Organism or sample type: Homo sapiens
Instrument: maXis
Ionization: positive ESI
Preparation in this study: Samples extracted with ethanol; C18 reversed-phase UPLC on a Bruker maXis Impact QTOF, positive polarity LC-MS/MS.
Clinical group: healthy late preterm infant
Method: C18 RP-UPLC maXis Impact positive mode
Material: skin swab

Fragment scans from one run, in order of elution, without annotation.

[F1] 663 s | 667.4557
325.198  0.041
365.142  0.040
409.262  0.044
447.286  0.050
525.361  0.048
563.385  0.030
621.422  0.053
667.458  1.000

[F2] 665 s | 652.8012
87.045  0.049
108.086  0.115
115.075  0.075
117.092  0.125
137.107  0.043
157.122  0.054
166.127  0.046
175.131  0.051
186.126  0.060
233.173  0.076
337.106  1.000
338.112  0.187
389.257  0.041
447.308  0.041
505.323  0.051
505.344  0.063
545.361  0.039
621.425  0.053
622.421  0.048
649.122  0.048
649.445  0.118
649.781  0.046

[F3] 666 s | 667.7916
186.122  0.016
203.091  0.013
322.205  0.012
342.220  0.020
365.142  0.017
380.246  0.017
380.753  0.019
389.251  0.018
409.268  0.033
438.292  0.038
447.299  0.033
467.309  0.030
496.332  0.030
505.333  0.041
525.349  0.014
563.376  0.012
621.421  0.028
622.425  0.015
664.466  0.017
665.966  0.012
666.216  0.018
667.792  1.000

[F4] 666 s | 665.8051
117.090  0.511
155.081  0.338
175.133  0.259
186.118  0.391
203.094  0.311
331.206  0.274
371.245  0.274
371.752  0.261
380.242  0.594
389.255  0.969
390.254  0.274
409.262  0.452
409.765  0.289
438.285  0.738
438.794  0.560
447.299  1.000
467.311  0.708
467.809  0.554
496.830  0.409
497.334  0.308
505.333  0.637
525.347  0.348
554.376  0.412
563.374  0.409
621.430  0.603
622.433  0.329
662.461  0.255
663.468  0.683

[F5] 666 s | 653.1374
108.085  0.135
115.078  0.055
117.094  0.044
157.118  0.067
175.132  0.058
186.124  0.078
233.174  0.050
337.107  1.000
338.110  0.187
389.256  0.079
447.309  0.048
505.334  0.079
621.421  0.060

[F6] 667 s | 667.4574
117.090  0.030
155.079  0.014
174.074  0.012
204.091  0.012
232.123  0.017
313.200  0.016
351.229  0.021
380.249  0.017
389.253  0.019
409.269  0.038
409.772  0.022
429.288  0.012
438.289  0.036
438.792  0.017
447.294  0.037
467.316  0.031
467.811  0.015
496.330  0.023
496.842  0.012
505.339  0.018
506.340  0.014
525.353  0.029
539.270  0.011
554.376  0.020
563.380  0.030
621.425  0.025
622.426  0.018
667.458  1.000

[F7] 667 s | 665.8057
186.123  0.365
203.091  0.276
313.202  0.333
331.212  0.682
371.243  0.255
380.247  0.686
380.749  0.279
389.253  0.576
409.272  0.585
409.772  0.349
438.290  0.838
438.786  0.375
447.296  1.000
467.311  0.693
467.824  0.325
496.329  0.422
496.838  0.312
505.333  0.569
506.346  0.250
525.357  0.319
525.862  0.312
526.352  0.286
554.371  0.267
563.384  0.581
621.418  0.682
622.427  0.426
663.244  0.293
663.464  0.487

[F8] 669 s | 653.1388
87.046  0.079
108.087  0.164
115.074  0.107
117.092  0.153
137.108  0.145
157.122  0.069
175.133  0.141
195.152  0.046
231.163  0.037
233.174  0.087
337.107  1.000
338.106  0.214
389.266  0.050
447.264  0.039
447.298  0.117
448.300  0.049
505.339  0.113
506.344  0.036
563.384  0.056
621.423  0.063

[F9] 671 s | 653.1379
87.045  0.063
99.081  0.056
108.087  0.100
115.076  0.073
117.091  0.084
118.092  0.040
137.105  0.141
157.121  0.067
166.130  0.050
175.133  0.141
176.136  0.043
224.169  0.044
233.175  0.119
313.203  0.044
337.044  0.052
337.105  1.000
338.108  0.167
389.252  0.116
447.296  0.113
505.335  0.092
563.377  0.115
621.416  0.091

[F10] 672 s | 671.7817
175.072  0.038
203.097  0.031
232.113  0.032
268.877  0.033
286.878  0.027
307.101  0.027
365.150  0.029
423.196  0.039
447.303  0.038
481.234  0.028
563.384  0.032
667.793  0.162
668.127  0.978
668.300  0.029
668.461  1.000
668.795  0.716
669.131  0.088
669.453  0.076
669.935  0.030

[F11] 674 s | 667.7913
157.106  0.011
175.134  0.009
186.124  0.017
232.113  0.009
313.199  0.011
331.213  0.010
342.224  0.009
351.223  0.010
365.148  0.009
380.249  0.022
389.249  0.022
409.269  0.037
409.771  0.010
438.290  0.033
438.790  0.014
445.283  0.009
447.295  0.037
467.310  0.035
467.813  0.010
496.332  0.019
496.836  0.017
505.337  0.026
506.350  0.008
525.350  0.017
554.377  0.008
563.382  0.024
621.420  0.026
667.791  1.000

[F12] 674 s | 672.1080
157.123  0.061
174.068  0.057
232.116  0.056
289.101  0.063
423.189  0.077
481.232  0.055
505.348  0.061
563.383  0.100
564.380  0.055
621.417  0.074
667.778  0.104
668.125  0.107
668.462  1.000
668.794  0.692
669.129  0.386
669.461  0.120
670.452  0.061
672.108  0.049

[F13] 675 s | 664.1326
186.124  0.350
203.099  0.299
233.176  0.319
313.201  0.457
331.209  0.391
351.224  0.536
371.243  0.510
380.245  0.761
380.750  0.388
389.251  0.625
409.276  0.864
409.767  0.575
410.271  0.280
438.287  0.697
438.794  0.786
447.297  0.788
448.297  0.312
467.309  0.897
467.818  0.485
496.332  0.720
496.835  0.536
505.341  1.000
525.864  0.306
554.374  0.442
554.884  0.384
563.378  0.600
583.901  0.281
621.419  0.682

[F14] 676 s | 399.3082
115.966  0.057
116.975  0.056
117.962  0.051
248.075  0.096
264.095  0.060
324.651  0.098
345.171  0.055
352.680  0.124
353.183  0.057
353.682  0.060
399.309  1.000

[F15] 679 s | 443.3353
287.107  0.051
352.683  0.198
353.182  0.104
353.676  0.141
354.681  0.058
389.175  0.058
399.234  0.076
441.324  0.060
441.364  0.063
443.336  1.000

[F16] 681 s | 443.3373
115.966  0.041
315.102  0.048
333.113  0.049
352.681  0.250
353.183  0.089
353.679  0.179
354.180  0.044
354.680  0.046
441.319  0.113
443.336  1.000

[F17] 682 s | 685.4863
115.074  0.262
117.092  0.634
157.126  0.314
174.074  0.294
215.146  0.363
313.200  0.320
337.107  0.265
351.224  0.294
380.248  0.434
389.255  0.696
409.275  0.683
437.282  0.466
438.287  0.395
438.797  0.291
447.294  1.000
467.311  0.515
467.808  0.447
496.332  0.712
496.828  0.350
505.343  0.485
525.358  0.288
525.854  0.307
563.384  0.314
619.405  0.246
621.420  0.485
622.441  0.285
679.468  0.900
680.457  0.398

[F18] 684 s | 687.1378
117.092  0.018
174.071  0.013
175.134  0.014
186.125  0.013
273.186  0.016
313.203  0.012
331.212  0.014
351.225  0.012
380.249  0.024
389.249  0.027
390.251  0.014
409.268  0.031
409.771  0.013
438.290  0.046
438.791  0.017
447.295  0.027
467.308  0.034
467.816  0.024
496.342  0.018
505.334  0.030
506.343  0.021
545.374  0.012
554.378  0.014
563.383  0.035
621.423  0.015
622.422  0.016
679.467  0.037
687.138  1.000

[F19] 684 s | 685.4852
115.075  0.254
117.092  0.292
157.121  0.230
206.140  0.245
232.116  0.432
233.174  0.369
351.229  0.400
371.236  0.355
380.242  0.357
389.249  0.489
400.253  0.228
409.268  0.729
438.290  1.000
438.792  0.465
447.295  0.768
467.308  0.858
467.819  0.446
496.332  0.542
496.832  0.554
505.333  0.631
506.341  0.247
525.354  0.446
563.377  0.516
564.379  0.266
621.418  0.415
622.417  0.261
679.463  0.652
680.467  0.484

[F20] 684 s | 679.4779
117.093  0.105
337.105  0.533
338.109  0.153
351.225  0.081
365.137  1.000
366.142  0.289
380.244  0.170
380.754  0.094
389.255  0.141
409.267  0.144
409.769  0.082
429.287  0.079
437.279  0.072
438.287  0.123
438.788  0.107
447.295  0.114
467.311  0.210
467.809  0.123
496.330  0.193
505.330  0.083
525.355  0.081
563.377  0.072
612.415  0.072
621.430  0.077
677.122  0.104
677.416  0.138
677.452  0.128
679.468  0.123

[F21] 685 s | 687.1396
117.093  0.025
175.135  0.020
313.199  0.026
331.211  0.021
342.220  0.022
351.226  0.023
371.242  0.018
380.244  0.024
389.255  0.035
390.255  0.016
409.271  0.046
409.768  0.018
438.288  0.045
438.788  0.018
447.296  0.043
467.310  0.042
467.811  0.020
496.331  0.041
496.833  0.024
505.342  0.027
506.342  0.017
525.354  0.018
554.376  0.016
563.379  0.037
621.418  0.040
622.425  0.021
679.464  0.044
687.138  1.000

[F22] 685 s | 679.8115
117.091  0.079
157.105  0.058
331.212  0.054
337.107  0.396
338.109  0.123
351.225  0.074
365.138  1.000
366.140  0.165
380.245  0.123
389.256  0.135
409.270  0.214
409.768  0.072
437.281  0.053
438.292  0.275
438.789  0.122
447.297  0.167
448.297  0.055
467.312  0.228
467.811  0.059
496.333  0.115
496.827  0.054
505.339  0.091
525.361  0.074
525.858  0.081
554.376  0.052
612.428  0.070
677.119  0.056
677.418  0.099

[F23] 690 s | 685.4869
117.092  0.526
157.105  0.395
175.134  0.344
313.200  0.320
351.224  0.291
371.241  0.248
380.247  0.553
380.750  0.290
389.254  0.517
409.266  1.000
409.770  0.490
438.287  0.846
438.793  0.383
447.296  0.658
466.304  0.212
467.312  0.689
467.812  0.212
496.337  0.551
505.333  0.511
525.347  0.354
525.853  0.292
554.370  0.307
563.377  0.400
583.402  0.302
621.425  0.676
622.430  0.248
679.462  0.784
680.467  0.330

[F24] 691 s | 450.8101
200.202  0.487
228.235  0.775
257.272  0.322
449.202  1.000

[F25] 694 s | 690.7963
686.806  0.077
687.011  0.023
687.138  0.792
687.473  1.000
687.734  0.028
687.809  0.637
688.144  0.201
688.473  0.081

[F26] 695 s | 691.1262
307.115  0.023
365.146  0.023
563.371  0.027
597.317  0.024
621.421  0.025
686.795  0.034
687.138  0.140
687.473  1.000
687.807  0.773
688.140  0.454
688.476  0.147
688.817  0.056

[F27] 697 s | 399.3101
115.964  0.106
397.296  0.055
399.311  1.000

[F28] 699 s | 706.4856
157.105  0.029
186.127  0.027
273.191  0.028
365.138  0.459
366.142  0.070
380.250  0.041
429.283  0.032
438.301  0.039
438.799  0.027
447.287  0.051
467.315  0.046
496.327  0.042
496.826  0.026
505.338  0.027
525.360  0.026
525.853  0.031
554.380  0.049
563.382  0.029
621.433  0.026
679.464  0.029
706.486  1.000

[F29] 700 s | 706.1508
157.108  0.034
351.227  0.031
365.138  0.474
366.140  0.097
367.146  0.021
380.251  0.036
389.256  0.050
409.270  0.045
409.771  0.031
438.285  0.035
438.798  0.024
447.294  0.057
467.298  0.036
467.814  0.048
496.330  0.034
496.841  0.022
505.333  0.026
525.851  0.021
554.377  0.030
554.872  0.022
563.376  0.038
621.418  0.040
679.461  0.053
680.468  0.026
706.149  1.000

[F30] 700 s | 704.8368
117.092  0.048
157.102  0.064
313.198  0.085
322.205  0.056
351.221  0.050
365.138  1.000
365.228  0.050
366.142  0.207
371.243  0.055
380.245  0.101
380.749  0.049
389.250  0.162
409.258  0.099
438.289  0.138
447.298  0.145
467.310  0.127
467.808  0.132
496.326  0.111
496.827  0.050
505.335  0.113
525.350  0.071
554.360  0.112
563.382  0.087
621.419  0.080
622.430  0.060
679.466  0.141
680.466  0.049

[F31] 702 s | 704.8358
157.128  0.064
175.133  0.059
177.120  0.059
186.126  0.089
273.187  0.067
313.204  0.064
342.726  0.062
365.138  1.000
366.140  0.206
371.248  0.057
380.244  0.201
389.259  0.118
409.266  0.191
409.774  0.073
438.290  0.200
438.786  0.064
447.292  0.169
467.315  0.128
468.309  0.062
496.330  0.090
496.839  0.113
505.334  0.116
525.363  0.075
554.371  0.104
563.377  0.068
564.388  0.070
621.426  0.098
679.461  0.161

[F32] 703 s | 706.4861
117.091  0.026
157.105  0.016
186.127  0.019
351.227  0.034
365.137  0.194
366.139  0.039
380.250  0.028
389.251  0.030
409.264  0.037
438.289  0.042
438.790  0.028
447.296  0.036
466.302  0.015
467.310  0.042
467.810  0.016
496.333  0.047
496.826  0.016
505.333  0.024
525.854  0.035
554.373  0.028
554.871  0.016
563.374  0.018
564.379  0.018
583.894  0.015
621.417  0.025
679.468  0.033
680.474  0.017
706.486  1.000

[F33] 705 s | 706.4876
117.090  0.013
186.125  0.016
331.214  0.011
351.231  0.012
365.136  0.137
366.140  0.026
371.247  0.012
380.250  0.020
389.254  0.026
409.268  0.030
438.288  0.056
438.791  0.032
447.299  0.033
467.313  0.032
467.813  0.019
496.335  0.029
496.839  0.014
505.335  0.024
506.344  0.014
525.351  0.028
525.849  0.018
554.364  0.015
563.391  0.014
583.387  0.020
621.423  0.029
679.462  0.043
680.467  0.013
706.485  1.000

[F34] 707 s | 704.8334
117.091  0.179
157.123  0.112
175.132  0.159
186.125  0.124
322.204  0.134
351.734  0.108
365.138  1.000
366.135  0.151
371.246  0.139
380.243  0.179
380.746  0.175
389.253  0.297
409.266  0.412
409.766  0.128
438.286  0.330
438.793  0.142
447.293  0.340
467.309  0.382
467.813  0.128
496.333  0.352
496.833  0.143
505.337  0.287
525.349  0.215
554.879  0.126
563.380  0.293
621.416  0.231
679.467  0.315
680.463  0.120

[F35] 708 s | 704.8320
117.092  0.226
175.134  0.170
215.145  0.122
313.197  0.181
331.209  0.152
365.138  1.000
366.139  0.214
380.243  0.155
380.747  0.177
389.249  0.337
409.265  0.239
409.770  0.223
438.290  0.359
438.790  0.124
447.297  0.412
467.312  0.505
467.812  0.223
496.328  0.315
496.835  0.163
505.338  0.233
525.350  0.282
525.855  0.181
554.368  0.156
554.881  0.113
563.377  0.262
583.407  0.142
621.423  0.295
679.460  0.392

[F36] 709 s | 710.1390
365.137  0.139
366.142  0.048
706.150  0.075
706.484  0.964
706.819  1.000
707.154  0.622
707.487  0.206
707.823  0.094
708.162  0.030

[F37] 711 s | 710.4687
365.139  0.203
366.140  0.068
706.155  0.020
706.485  0.249
706.820  1.000
707.153  0.742
707.487  0.336
707.820  0.109
708.164  0.037

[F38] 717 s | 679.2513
337.061  0.035
337.108  0.429
338.112  0.093
365.137  1.000
366.136  0.218
367.144  0.053
677.403  0.112

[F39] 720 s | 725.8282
380.253  0.041
409.270  0.034
438.289  0.045
467.808  0.059
496.329  0.060
525.356  0.038
553.370  0.042
725.829  1.000

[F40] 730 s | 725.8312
226.951  0.029
306.894  0.024
320.862  0.048
388.848  0.029
409.270  0.020
496.327  0.019
525.342  0.023
554.360  0.027
563.381  0.018
679.473  0.019
706.153  0.025
706.485  0.028
725.832  1.000

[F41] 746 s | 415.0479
105.034  0.250
149.059  1.000
150.062  0.107
150.985  0.091
169.000  0.028
176.999  0.034
194.976  0.026
195.009  0.104
212.984  0.139
220.988  0.036
230.996  0.049
239.000  0.193
240.000  0.024
257.009  0.026
265.016  0.040
283.025  0.248
284.027  0.036
415.043  0.020

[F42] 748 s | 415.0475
105.034  0.339
106.036  0.044
149.060  1.000
150.063  0.099
150.985  0.126
168.995  0.030
177.000  0.024
194.975  0.043
195.012  0.070
200.977  0.020
212.984  0.141
220.990  0.020
230.995  0.063
239.000  0.175
240.000  0.030
257.012  0.040
265.015  0.063
266.015  0.027
283.026  0.353
284.030  0.042
371.046  0.022
415.042  0.027
